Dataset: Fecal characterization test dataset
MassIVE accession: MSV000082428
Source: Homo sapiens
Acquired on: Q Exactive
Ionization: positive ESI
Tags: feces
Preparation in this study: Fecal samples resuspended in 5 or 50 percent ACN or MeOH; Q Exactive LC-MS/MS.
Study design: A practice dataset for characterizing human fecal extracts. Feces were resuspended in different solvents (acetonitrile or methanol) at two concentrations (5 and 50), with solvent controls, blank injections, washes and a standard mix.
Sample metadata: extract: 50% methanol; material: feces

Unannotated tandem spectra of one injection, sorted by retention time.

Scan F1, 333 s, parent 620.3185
MZ = 230.042 620.318 413.266 231.045
Abund = 100 14 13 5

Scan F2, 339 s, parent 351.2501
MZ = 351.251 95.085 81.070 255.091 105.070 210.086 109.877 67.054
Abund = 100 3 3 3 2 2 2 2

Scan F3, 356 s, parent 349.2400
MZ = 273.877 95.086 91.939 73.050 95.926 55.055
Abund = 100 85 80 79 72 72

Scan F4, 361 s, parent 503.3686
MZ = 503.369 104.107 86.097 95.086 198.225 255.239 66.029 81.070 55.975
Abund = 100 8 6 6 6 5 5 4 4

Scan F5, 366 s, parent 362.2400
MZ = 362.235 93.070 131.085 109.102 95.085 81.070 67.054 135.117 107.085 69.070
Abund = 100 12 11 11 11 10 10 9 8 8

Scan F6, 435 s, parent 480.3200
MZ = 480.321 317.245 143.777 58.264 82.130
Abund = 100 79 4 4 4

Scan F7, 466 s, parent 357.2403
MZ = 357.240 100.075 86.097 95.085 132.101 85.007 149.133 92.881
Abund = 100 11 11 7 6 5 5 5

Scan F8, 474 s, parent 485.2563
MZ = 485.254 142.938 221.825 284.955
Abund = 100 26 5 5

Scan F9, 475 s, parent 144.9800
MZ = 121.966 62.929 103.956 144.982
Abund = 100 23 10 6

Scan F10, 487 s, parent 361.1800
MZ = 361.182 359.167 111.081 184.889 81.070 72.937
Abund = 100 12 10 8 6 6

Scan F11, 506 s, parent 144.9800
MZ = 121.966 62.929 103.955 144.982
Abund = 100 20 10 5

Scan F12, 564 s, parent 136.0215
MZ = 136.022 109.076 95.061 75.895
Abund = 100 4 2 2

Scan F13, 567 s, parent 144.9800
MZ = 121.966 62.929 103.956 144.982
Abund = 100 20 11 5

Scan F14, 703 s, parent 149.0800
MZ = 149.082 108.055 107.060 126.066 110.084 67.030 108.081 68.050 105.070
Abund = 100 10 5 4 4 3 3 3 3
